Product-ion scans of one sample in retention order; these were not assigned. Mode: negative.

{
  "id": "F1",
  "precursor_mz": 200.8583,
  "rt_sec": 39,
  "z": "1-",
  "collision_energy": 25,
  "productMz": [99.925, 200.858],
  "int": [150, 1000]
}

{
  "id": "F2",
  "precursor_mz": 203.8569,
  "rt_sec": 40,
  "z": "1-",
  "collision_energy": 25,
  "productMz": [76.472, 87.629, 203.858],
  "int": [67, 69, 1000]
}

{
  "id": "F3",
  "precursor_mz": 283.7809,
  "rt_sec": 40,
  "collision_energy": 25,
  "productMz": [144.911, 153.804, 199.851, 283.781],
  "int": [29, 23, 129, 1000]
}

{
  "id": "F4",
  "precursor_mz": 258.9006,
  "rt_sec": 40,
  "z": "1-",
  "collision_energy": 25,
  "productMz": [99.925, 200.858],
  "int": [147, 1000]
}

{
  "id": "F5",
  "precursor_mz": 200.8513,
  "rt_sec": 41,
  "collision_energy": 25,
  "productMz": [99.925],
  "int": [1000]
}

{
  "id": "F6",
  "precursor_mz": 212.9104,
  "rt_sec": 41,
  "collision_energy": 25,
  "productMz": [112.985, 116.928, 118.923, 151.112, 169.086, 169.122, 195.101, 212.910],
  "int": [25, 25, 826, 36, 22, 86, 30, 1000]
}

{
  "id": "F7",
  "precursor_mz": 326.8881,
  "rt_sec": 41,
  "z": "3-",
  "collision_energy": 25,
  "productMz": [87.660, 92.210, 94.877, 100.932, 115.920, 144.922, 158.974, 168.057, 200.858, 206.577, 222.841, 283.243, 387.096, 617.548, 697.934, 817.826],
  "int": [106, 80, 87, 113, 1000, 563, 683, 101, 323, 87, 742, 220, 105, 121, 102, 94]
}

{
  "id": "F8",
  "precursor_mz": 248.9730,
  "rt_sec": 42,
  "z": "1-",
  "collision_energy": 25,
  "productMz": [112.984, 248.973],
  "int": [7, 1000]
}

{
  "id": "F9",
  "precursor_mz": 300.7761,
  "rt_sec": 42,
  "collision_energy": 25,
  "productMz": [199.850, 200.850, 300.777],
  "int": [1000, 110, 495]
}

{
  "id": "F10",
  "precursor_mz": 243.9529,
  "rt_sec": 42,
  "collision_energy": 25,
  "productMz": [99.925, 100.932, 115.920, 116.928, 158.975, 183.855, 185.864, 197.246, 199.850, 200.851, 201.865, 203.874, 215.846, 217.901],
  "int": [56, 46, 641, 75, 361, 45, 91, 47, 245, 1000, 72, 115, 282, 160]
}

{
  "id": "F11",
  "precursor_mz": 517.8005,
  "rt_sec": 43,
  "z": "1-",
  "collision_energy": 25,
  "productMz": [167.992, 199.850, 228.092, 301.216, 351.370],
  "int": [422, 774, 1000, 524, 457]
}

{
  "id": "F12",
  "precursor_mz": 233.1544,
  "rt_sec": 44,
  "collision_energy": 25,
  "productMz": [97.065, 100.926, 116.920, 159.065, 168.067, 233.154],
  "int": [39, 26, 35, 114, 25, 1000]
}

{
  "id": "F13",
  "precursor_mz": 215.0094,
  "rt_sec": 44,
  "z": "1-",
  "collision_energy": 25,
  "productMz": [214.960, 215.009, 215.048, 215.057, 215.128],
  "int": [7, 1000, 6, 6, 10]
}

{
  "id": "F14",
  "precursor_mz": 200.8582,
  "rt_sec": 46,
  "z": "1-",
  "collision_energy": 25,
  "productMz": [99.925, 200.858],
  "int": [138, 1000]
}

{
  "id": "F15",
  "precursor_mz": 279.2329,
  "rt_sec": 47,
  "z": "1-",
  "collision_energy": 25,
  "productMz": [229.936, 279.232],
  "int": [41, 1000]
}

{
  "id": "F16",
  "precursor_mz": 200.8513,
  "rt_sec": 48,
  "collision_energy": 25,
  "productMz": [99.925],
  "int": [1000]
}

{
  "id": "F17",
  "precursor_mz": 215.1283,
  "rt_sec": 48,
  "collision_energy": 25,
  "productMz": [214.960, 215.009, 215.048, 215.057, 215.128],
  "int": [9, 1000, 6, 5, 11]
}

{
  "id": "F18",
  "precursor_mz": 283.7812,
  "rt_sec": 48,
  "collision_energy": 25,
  "productMz": [168.074, 176.989, 199.851, 227.278, 283.781],
  "int": [22, 23, 82, 22, 1000]
}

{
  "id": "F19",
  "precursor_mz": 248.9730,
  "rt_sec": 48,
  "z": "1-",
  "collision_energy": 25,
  "productMz": [228.768, 248.973],
  "int": [6, 1000]
}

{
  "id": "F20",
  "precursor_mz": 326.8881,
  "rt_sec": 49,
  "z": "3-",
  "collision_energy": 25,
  "productMz": [80.251, 87.661, 100.933, 115.920, 135.163, 144.922, 158.975, 200.857, 222.841, 278.417, 283.243, 301.207],
  "int": [87, 70, 136, 1000, 75, 583, 714, 272, 839, 81, 145, 87]
}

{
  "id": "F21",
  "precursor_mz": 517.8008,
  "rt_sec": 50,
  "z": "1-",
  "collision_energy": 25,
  "productMz": [110.995, 199.850, 200.858, 301.217, 305.238],
  "int": [280, 610, 280, 1000, 297]
}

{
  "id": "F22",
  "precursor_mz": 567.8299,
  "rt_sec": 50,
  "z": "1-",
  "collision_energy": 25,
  "productMz": [163.085, 180.989, 344.194, 356.966],
  "int": [960, 938, 1000, 998]
}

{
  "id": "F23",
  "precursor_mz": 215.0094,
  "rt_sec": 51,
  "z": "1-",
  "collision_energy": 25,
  "productMz": [215.009, 215.049, 215.058, 215.128],
  "int": [1000, 5, 10, 11]
}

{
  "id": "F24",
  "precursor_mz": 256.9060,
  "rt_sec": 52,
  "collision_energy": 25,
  "productMz": [97.930, 99.925, 116.927, 198.864, 198.886, 210.949, 213.819, 228.960],
  "int": [59, 75, 28, 1000, 24, 50, 101, 34]
}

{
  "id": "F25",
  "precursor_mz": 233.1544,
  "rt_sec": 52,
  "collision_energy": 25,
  "productMz": [97.065, 159.066, 188.942, 233.154],
  "int": [34, 68, 28, 1000]
}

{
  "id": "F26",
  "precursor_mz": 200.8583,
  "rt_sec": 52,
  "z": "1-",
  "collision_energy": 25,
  "productMz": [99.925, 200.858],
  "int": [148, 1000]
}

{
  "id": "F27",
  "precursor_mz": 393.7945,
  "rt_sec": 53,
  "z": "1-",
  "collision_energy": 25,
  "productMz": [112.147, 199.851, 298.310, 301.214],
  "int": [622, 1000, 659, 653]
}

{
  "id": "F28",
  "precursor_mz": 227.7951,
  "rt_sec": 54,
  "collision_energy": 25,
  "productMz": [99.925, 101.923, 227.795],
  "int": [1000, 38, 605]
}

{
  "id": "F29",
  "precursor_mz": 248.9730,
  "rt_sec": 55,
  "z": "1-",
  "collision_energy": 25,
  "productMz": [124.006, 135.030, 164.835, 204.966, 230.944, 248.973],
  "int": [83, 6, 8, 6, 24, 1000]
}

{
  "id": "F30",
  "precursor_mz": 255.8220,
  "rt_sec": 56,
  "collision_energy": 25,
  "productMz": [124.006, 166.017, 219.845, 255.822],
  "int": [490, 65, 1000, 70]
}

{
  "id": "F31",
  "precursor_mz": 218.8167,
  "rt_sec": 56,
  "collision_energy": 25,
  "productMz": [83.049, 145.050, 151.025, 159.861, 160.841, 218.817],
  "int": [40, 50, 249, 23, 1000, 183]
}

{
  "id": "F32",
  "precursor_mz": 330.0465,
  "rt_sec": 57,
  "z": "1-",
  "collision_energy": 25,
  "productMz": [124.005, 127.002, 130.086, 138.019, 140.034, 144.910, 157.014, 159.029, 166.014, 168.029, 196.025, 198.040, 210.004, 225.798, 226.034, 242.030, 243.808, 269.994, 270.025, 270.059, 330.046],
  "int": [8, 15, 16, 19, 9, 7, 18, 17, 9, 50, 21, 45, 15, 19, 43, 34, 13, 16, 264, 14, 1000]
}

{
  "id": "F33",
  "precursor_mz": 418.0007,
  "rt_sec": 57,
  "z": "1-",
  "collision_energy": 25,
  "productMz": [116.921, 124.006, 271.004, 336.852, 381.942],
  "int": [30, 1000, 712, 30, 104]
}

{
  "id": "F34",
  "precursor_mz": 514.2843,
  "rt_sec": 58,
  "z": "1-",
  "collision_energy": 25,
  "productMz": [514.101, 514.284],
  "int": [7, 1000]
}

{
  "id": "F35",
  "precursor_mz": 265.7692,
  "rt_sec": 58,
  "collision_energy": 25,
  "productMz": [101.023, 110.943, 112.985, 113.988, 129.048, 134.046, 146.914, 152.029, 164.835],
  "int": [47, 55, 549, 164, 57, 1000, 71, 99, 102]
}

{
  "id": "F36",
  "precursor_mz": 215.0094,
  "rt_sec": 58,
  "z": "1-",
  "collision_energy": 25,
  "productMz": [214.960, 215.009, 215.048, 215.127],
  "int": [9, 1000, 6, 10]
}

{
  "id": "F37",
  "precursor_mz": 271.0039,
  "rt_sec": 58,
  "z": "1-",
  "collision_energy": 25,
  "productMz": [79.956, 124.006, 135.030, 271.004],
  "int": [21, 1000, 37, 74]
}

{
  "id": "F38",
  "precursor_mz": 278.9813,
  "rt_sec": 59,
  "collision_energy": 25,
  "productMz": [99.925, 100.933, 110.024, 111.019, 113.023, 115.920, 116.927, 142.943, 152.034, 153.030, 159.046, 184.954, 189.057, 200.055, 212.949, 219.068, 242.960, 243.062, 278.982],
  "int": [39, 56, 60, 259, 22, 191, 70, 22, 26, 24, 22, 24, 47, 146, 54, 52, 158, 1000, 147]
}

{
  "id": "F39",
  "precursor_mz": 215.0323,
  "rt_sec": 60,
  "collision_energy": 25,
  "productMz": [214.970, 215.009, 215.058, 215.128],
  "int": [6, 1000, 9, 11]
}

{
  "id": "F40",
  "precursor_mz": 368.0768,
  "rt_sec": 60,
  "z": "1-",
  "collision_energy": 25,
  "productMz": [79.956, 124.006],
  "int": [34, 1000]
}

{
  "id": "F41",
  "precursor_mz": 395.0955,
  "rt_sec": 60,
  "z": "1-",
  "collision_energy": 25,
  "productMz": [84.878, 105.985, 110.949, 112.984, 124.007, 151.025, 179.006, 200.056, 243.062, 311.051, 356.084],
  "int": [41, 33, 46, 46, 123, 1000, 37, 60, 288, 71, 36]
}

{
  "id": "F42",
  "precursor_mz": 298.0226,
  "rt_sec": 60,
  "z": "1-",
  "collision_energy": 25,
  "productMz": [118.050, 124.006, 135.030, 151.025],
  "int": [41, 152, 43, 1000]
}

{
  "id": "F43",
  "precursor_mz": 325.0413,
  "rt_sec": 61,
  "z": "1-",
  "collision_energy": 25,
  "productMz": [151.025, 240.996, 267.074],
  "int": [1000, 35, 25]
}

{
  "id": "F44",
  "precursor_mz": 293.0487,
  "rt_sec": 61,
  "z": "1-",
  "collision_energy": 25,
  "productMz": [112.985, 115.919, 124.006, 135.030, 144.029, 157.012, 157.035, 220.145, 221.154, 225.000, 225.064, 236.105, 278.748, 280.828],
  "int": [1000, 30, 38, 90, 28, 190, 120, 31, 193, 225, 28, 273, 25, 25]
}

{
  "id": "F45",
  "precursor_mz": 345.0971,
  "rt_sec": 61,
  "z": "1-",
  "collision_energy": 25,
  "productMz": [79.956, 124.006, 164.071, 165.075, 226.743, 301.239],
  "int": [28, 1000, 24, 39, 35, 24]
}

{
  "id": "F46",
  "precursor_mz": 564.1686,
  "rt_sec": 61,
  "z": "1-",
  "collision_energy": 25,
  "productMz": [100.932, 112.984, 115.920, 124.006, 158.974, 191.993, 207.116, 222.138, 301.211, 480.167, 496.271],
  "int": [102, 95, 1000, 256, 775, 159, 73, 71, 188, 73, 94]
}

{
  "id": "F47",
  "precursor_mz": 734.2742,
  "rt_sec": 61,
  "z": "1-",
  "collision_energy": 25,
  "productMz": [75.875, 97.003, 100.933, 110.949, 112.985, 115.920, 124.007, 158.975, 206.923, 228.262, 246.786, 292.242, 301.231, 475.927],
  "int": [24, 21, 75, 30, 24, 942, 24, 1000, 20, 43, 20, 22, 31, 25]
}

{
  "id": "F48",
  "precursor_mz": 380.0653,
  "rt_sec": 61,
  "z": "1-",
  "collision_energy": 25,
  "productMz": [79.060, 112.985, 115.919, 158.974, 200.091, 202.109, 279.193, 301.210, 375.282],
  "int": [196, 1000, 627, 387, 166, 571, 179, 489, 173]
}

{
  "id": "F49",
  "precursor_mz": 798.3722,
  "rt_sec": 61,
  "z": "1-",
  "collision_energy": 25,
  "productMz": [100.932, 113.142, 115.920, 116.927, 158.975, 197.243, 258.767, 321.950, 425.263, 706.113],
  "int": [72, 36, 1000, 41, 944, 44, 33, 37, 35, 44]
}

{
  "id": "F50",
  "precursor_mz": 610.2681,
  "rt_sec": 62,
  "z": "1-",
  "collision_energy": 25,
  "productMz": [124.006, 158.975, 304.729, 359.175, 544.280, 574.289],
  "int": [262, 90, 92, 189, 1000, 562]
}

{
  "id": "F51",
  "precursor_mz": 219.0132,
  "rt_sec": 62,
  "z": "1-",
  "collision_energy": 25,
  "productMz": [135.030, 151.025],
  "int": [158, 1000]
}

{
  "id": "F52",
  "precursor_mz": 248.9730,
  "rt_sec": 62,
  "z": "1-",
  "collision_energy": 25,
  "productMz": [99.925, 112.984, 115.920, 116.071, 116.928, 117.035, 117.074, 124.006, 134.046, 135.030, 135.050, 154.973, 159.047, 181.069, 189.057, 212.949, 248.973],
  "int": [5, 157, 18, 9, 6, 8, 7, 46, 10, 37, 8, 23, 5, 15, 28, 13, 1000]
}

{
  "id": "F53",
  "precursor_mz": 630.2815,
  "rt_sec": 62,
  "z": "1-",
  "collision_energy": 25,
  "productMz": [81.087, 115.920, 124.006, 158.975, 159.066, 301.207, 301.242, 480.336, 559.269],
  "int": [193, 1000, 251, 710, 211, 473, 320, 216, 231]
}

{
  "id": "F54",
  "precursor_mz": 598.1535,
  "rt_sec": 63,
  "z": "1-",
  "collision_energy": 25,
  "productMz": [112.985, 115.920, 124.006, 158.975, 160.004, 246.000, 267.070, 301.223, 438.665, 514.284],
  "int": [99, 364, 127, 386, 40, 53, 43, 94, 48, 1000]
}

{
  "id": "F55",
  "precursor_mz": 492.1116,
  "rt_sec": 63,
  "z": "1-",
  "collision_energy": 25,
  "productMz": [115.919, 120.834, 124.006, 158.975, 162.986, 229.873, 302.775, 462.241],
  "int": [1000, 202, 497, 804, 218, 306, 206, 500]
}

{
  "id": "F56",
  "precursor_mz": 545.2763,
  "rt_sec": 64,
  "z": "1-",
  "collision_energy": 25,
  "productMz": [110.934, 112.985, 115.920, 124.007, 158.975, 225.024, 264.056, 292.988, 321.223, 326.688, 363.234, 419.259, 437.268, 455.279, 464.566, 499.269, 545.277],
  "int": [78, 113, 146, 116, 88, 80, 68, 132, 108, 69, 142, 142, 250, 122, 80, 1000, 633]
}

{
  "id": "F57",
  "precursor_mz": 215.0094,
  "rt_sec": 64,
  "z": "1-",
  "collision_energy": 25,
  "productMz": [214.961, 215.009, 215.048, 215.058, 215.128],
  "int": [7, 1000, 6, 7, 13]
}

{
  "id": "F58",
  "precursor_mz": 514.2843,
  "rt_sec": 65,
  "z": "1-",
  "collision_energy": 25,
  "productMz": [301.213, 484.310, 514.284],
  "int": [8, 6, 1000]
}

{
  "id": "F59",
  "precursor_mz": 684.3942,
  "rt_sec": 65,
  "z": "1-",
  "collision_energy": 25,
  "productMz": [112.985, 158.976, 227.115, 229.776, 301.234, 340.223, 411.240, 427.298, 453.282, 484.319, 606.362, 638.389],
  "int": [24, 22, 34, 24, 30, 26, 47, 25, 124, 39, 80, 1000]
}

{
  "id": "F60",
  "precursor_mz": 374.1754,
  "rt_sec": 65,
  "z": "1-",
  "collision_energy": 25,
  "productMz": [84.008, 110.943, 141.066, 147.059, 152.070, 169.097, 172.043, 189.070, 201.124, 213.069, 227.761, 256.150, 268.203, 284.163, 298.159, 300.141, 301.231, 326.174, 332.165, 374.176],
  "int": [44, 31, 316, 72, 43, 469, 109, 1000, 137, 39, 80, 79, 36, 65, 218, 76, 54, 74, 326, 883]
}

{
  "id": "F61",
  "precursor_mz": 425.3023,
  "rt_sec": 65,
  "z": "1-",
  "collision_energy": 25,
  "productMz": [222.125, 223.109, 226.932, 240.135, 249.058, 252.256, 252.288, 301.219, 379.296, 407.280, 425.306],
  "int": [224, 162, 329, 829, 119, 110, 136, 256, 238, 607, 1000]
}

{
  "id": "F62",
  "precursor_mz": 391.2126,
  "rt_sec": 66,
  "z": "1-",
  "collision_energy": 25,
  "productMz": [81.073, 106.089, 110.944, 121.071, 172.109, 229.778, 255.233, 299.355, 391.217],
  "int": [183, 249, 265, 236, 252, 396, 1000, 221, 500]
}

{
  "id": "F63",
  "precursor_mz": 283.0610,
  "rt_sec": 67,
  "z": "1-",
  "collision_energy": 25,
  "productMz": [101.934, 112.984, 113.155, 124.007, 151.025, 215.009, 218.942, 222.048, 239.117, 239.202, 265.181, 268.038, 283.064],
  "int": [9, 29, 9, 12, 293, 17, 9, 9, 12, 9, 28, 195, 1000]
}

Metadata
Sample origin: Mus musculus
Instrument: Thermo Q Exactive Plus Orbitrap
Preparation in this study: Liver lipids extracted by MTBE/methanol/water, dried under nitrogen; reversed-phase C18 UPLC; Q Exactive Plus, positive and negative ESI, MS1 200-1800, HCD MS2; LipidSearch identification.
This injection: treatment: 24 h fasting, no NAC; material: liver; genotype: wild type; method: negative mode, reversed phase C18; chromatography: Reversed phase; ACQUITY UPLC CSH C18 (100 x 2.1mm,1.7um)
Project: Lipidomics study on the effect of LBP protein on hepatic lipid composition in mice
